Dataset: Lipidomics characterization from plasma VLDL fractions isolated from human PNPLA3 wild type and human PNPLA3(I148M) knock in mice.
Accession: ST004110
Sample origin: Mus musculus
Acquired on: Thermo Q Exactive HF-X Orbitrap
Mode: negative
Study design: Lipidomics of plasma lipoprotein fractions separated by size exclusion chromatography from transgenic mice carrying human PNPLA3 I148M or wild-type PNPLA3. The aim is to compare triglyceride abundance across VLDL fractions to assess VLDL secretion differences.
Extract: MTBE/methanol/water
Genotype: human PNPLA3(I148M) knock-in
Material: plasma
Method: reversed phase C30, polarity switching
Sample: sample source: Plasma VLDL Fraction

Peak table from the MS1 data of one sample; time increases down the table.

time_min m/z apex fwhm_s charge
24.45 793.630 9.5e4 10 -
24.47 311.169 1.7e5 18 -
24.47 262.990 1.1e5 23 -
24.47 710.650 1.1e5 4 -
24.47 697.661 1.0e5 9 -
24.48 253.089 1.2e5 23 -
24.48 553.503 9.7e4 10 -
24.48 258.121 9.4e4 15 -
24.48 497.440 8.6e4 8 -
24.50 290.111 1.1e5 10 -
24.51 492.857 8.5e4 4 -
24.53 331.113 1.2e5 16 -
24.53 765.734 1.0e5 23 -
24.53 578.870 9.1e4 11 -
24.53 460.892 7.0e4 4 -
24.57 584.841 1.2e5 10 -
24.57 365.135 9.3e4 12 -
24.57 457.167 8.8e4 23 -
24.57 654.612 8.5e4 6 -
24.57 542.855 7.7e4 9 -
24.60 421.942 9.8e4 10 -
24.61 486.952 1.3e5 17 -
24.61 595.569 1.0e5 21 -
24.61 444.974 9.2e4 16 -
24.61 472.408 7.7e4 10 -
24.61 570.891 6.7e4 8 -
24.63 399.960 1.3e5 22 -
24.63 273.121 1.3e5 42 -
24.63 262.124 1.2e5 12 -
24.63 245.989 8.2e4 8 -
24.63 215.128 6.9e4 10 -
24.64 454.436 1.3e5 69 -
24.64 269.140 1.1e5 54 -
24.64 249.150 1.1e5 45 -
24.64 243.060 1.1e5 61 -
24.64 212.988 5.7e4 10 -
24.66 508.894 1.0e5 52 -
24.66 579.573 1.0e5 13 -
24.66 456.898 1.0e5 28 -
24.66 521.914 8.4e4 5 -
24.66 213.099 7.4e4 15 -
24.67 317.097 1.8e5 13 -
24.67 458.895 1.2e5 28 -
24.67 426.985 1.2e5 18 -
24.67 248.828 1.1e5 35 -
24.67 594.964 1.1e5 23 -
24.67 246.121 9.6e4 6 -
24.67 651.632 8.5e4 8 -
24.69 506.873 1.3e5 46 -
24.69 514.922 1.3e5 48 -
24.69 892.878 1.2e5 56 -
24.69 236.930 1.1e5 33 -
24.69 588.836 1.0e5 19 -
24.69 315.104 1.0e5 7 -
24.69 621.620 9.8e4 12 -
24.69 429.358 7.3e4 5 -
24.70 344.091 1.2e5 26 -
24.70 200.919 9.5e4 13 -
24.72 294.954 1.1e5 10 -
24.72 345.983 8.8e4 9 -
24.72 300.976 6.8e4 8 -
24.73 727.601 1.0e5 34 -
24.73 544.968 7.3e4 7 -
24.75 584.841 8.4e4 7 -
24.75 494.853 7.9e4 10 -
24.76 864.847 1.7e5 46 -
24.76 358.087 1.3e5 24 -
24.76 247.094 1.2e5 50 -
24.76 496.483 1.1e5 19 -
24.76 213.099 9.9e4 14 -
24.77 510.498 1.4e5 16 -
24.77 232.932 1.1e5 40 -
24.77 697.661 1.1e5 10 -
24.77 230.042 1.1e5 70 -
24.77 654.611 7.4e4 6 -
24.77 568.892 6.1e4 10 -
24.79 919.907 1.5e5 73 -
24.79 249.119 1.2e5 81 -
24.79 626.581 1.2e5 52 -
24.79 486.953 1.1e5 4 -
24.79 225.897 1.1e5 16 -
24.79 201.113 9.9e4 28 -
24.79 497.459 9.1e4 13 -
24.79 229.938 9.1e4 8 -
24.79 430.975 8.2e4 8 -
24.79 947.937 7.9e4 10 -
24.80 315.082 1.2e5 20 -
24.80 472.937 1.1e5 40 -
24.80 522.911 1.1e5 13 -
24.80 237.088 1.0e5 9 -
24.80 737.581 9.1e4 13 -
24.80 572.888 8.2e4 4 -
24.82 249.009 1.9e5 5 -
24.83 325.185 1.8e5 202 -
24.83 713.621 1.7e5 47 -
24.83 236.930 1.4e5 18 -
24.83 620.865 8.8e4 9 -
24.85 892.878 1.4e5 13 -
24.85 255.110 8.4e4 10 -
24.85 504.879 7.1e4 12 -
24.86 224.956 2.0e5 27 -
24.86 492.856 1.1e5 26 -
24.86 244.107 1.0e5 4 -
24.86 384.084 9.7e4 8 -
24.86 588.836 9.3e4 15 -
24.88 249.014 1.6e5 6 -
24.89 593.589 1.3e5 12 -
24.89 467.948 1.2e5 33 -
24.89 362.876 1.2e5 9 -
24.89 375.164 1.1e5 12 -
24.89 378.919 1.0e5 35 -
24.89 578.870 8.6e4 9 -
24.91 656.887 1.6e5 85 -
24.91 679.662 9.5e4 14 -
24.91 710.650 9.2e4 8 -
24.91 719.729 7.5e4 6 -
24.91 327.093 7.3e4 9 -
24.92 468.451 1.4e5 163 -
24.92 595.569 1.2e5 12 -
24.95 793.630 1.4e5 28 -
24.95 466.945 1.4e5 27 -
24.95 458.392 1.1e5 37 -
24.95 496.483 9.8e4 4 -
24.95 756.946 8.9e4 6 -
24.96 250.964 1.4e5 45 -
24.96 257.126 1.2e5 31 -
24.96 494.971 1.0e5 13 -
24.96 542.855 9.6e4 24 -
24.96 202.918 8.4e4 11 -
24.96 394.976 8.2e4 35 -
24.96 524.514 6.5e4 7 -
24.98 556.872 1.3e5 21 -
24.98 440.420 1.1e5 16 -
24.98 635.636 9.9e4 10 -
24.98 299.148 8.4e4 6 -
24.99 579.573 1.2e5 21 -
25.01 426.951 1.0e5 22 -
25.01 570.890 9.7e4 14 -
25.01 304.127 8.9e4 9 -
25.01 508.869 7.1e4 11 -
25.01 277.145 7.0e4 5 -
25.02 586.838 1.3e5 30 -
25.02 426.985 1.2e5 9 -
25.02 852.964 1.0e5 9 -
25.02 403.159 1.0e5 10 -
25.02 247.795 7.9e4 12 -
25.04 529.473 1.6e5 56 -
25.04 383.354 1.3e5 62 -
25.04 510.883 1.1e5 24 -
25.04 294.954 1.0e5 8 -
25.04 490.859 8.9e4 9 -
25.05 246.121 9.3e4 9 -
25.05 682.644 9.1e4 8 -
25.05 231.049 8.9e4 24 -
25.05 371.169 8.9e4 17 -
25.07 697.661 8.9e4 6 -
25.07 460.892 7.6e4 7 -
25.08 539.506 1.5e5 35 -
25.08 262.990 1.4e5 10 -
25.08 669.631 1.1e5 19 -
25.08 525.452 1.0e5 5 -
25.08 654.612 1.0e5 15 -
25.08 384.084 9.8e4 17 -
25.08 641.598 9.6e4 20 -
25.08 248.830 9.5e4 21 -
25.08 920.910 8.5e4 5 -
25.08 568.891 7.9e4 9 -
25.10 244.107 1.0e5 25 -
25.10 265.148 9.1e4 10 -
25.11 521.915 1.1e5 35 -
25.11 508.894 1.0e5 5 -
25.11 444.974 9.6e4 7 -
25.14 458.895 1.1e5 21 -
25.14 506.872 1.0e5 9 -
25.14 892.879 9.9e4 13 -
25.14 472.912 7.8e4 6 -
25.17 838.950 1.3e5 14 -
25.17 737.703 1.3e5 24 -
25.17 315.082 1.1e5 13 -
25.17 221.154 1.1e5 16 -
25.17 492.857 8.4e4 8 -
25.18 331.113 1.0e5 17 -
25.18 344.091 9.8e4 6 -
25.18 572.888 9.1e4 14 -
25.18 239.129 8.5e4 10 -
25.18 707.694 6.5e4 8 -
25.20 607.605 9.7e4 7 -
25.20 641.598 8.8e4 6 -
25.20 588.836 8.8e4 5 -
25.20 586.904 6.5e4 10 -
25.21 224.959 1.8e5 17 -
25.21 542.855 1.2e5 6 -
25.21 486.953 1.1e5 12 -
25.21 301.526 9.7e4 30 -
25.21 852.966 9.5e4 7 -
25.21 544.967 8.7e4 4 -
25.21 401.926 8.4e4 8 -
25.23 626.581 1.4e5 6 -
25.23 456.898 1.0e5 15 -
25.23 394.977 9.6e4 7 -
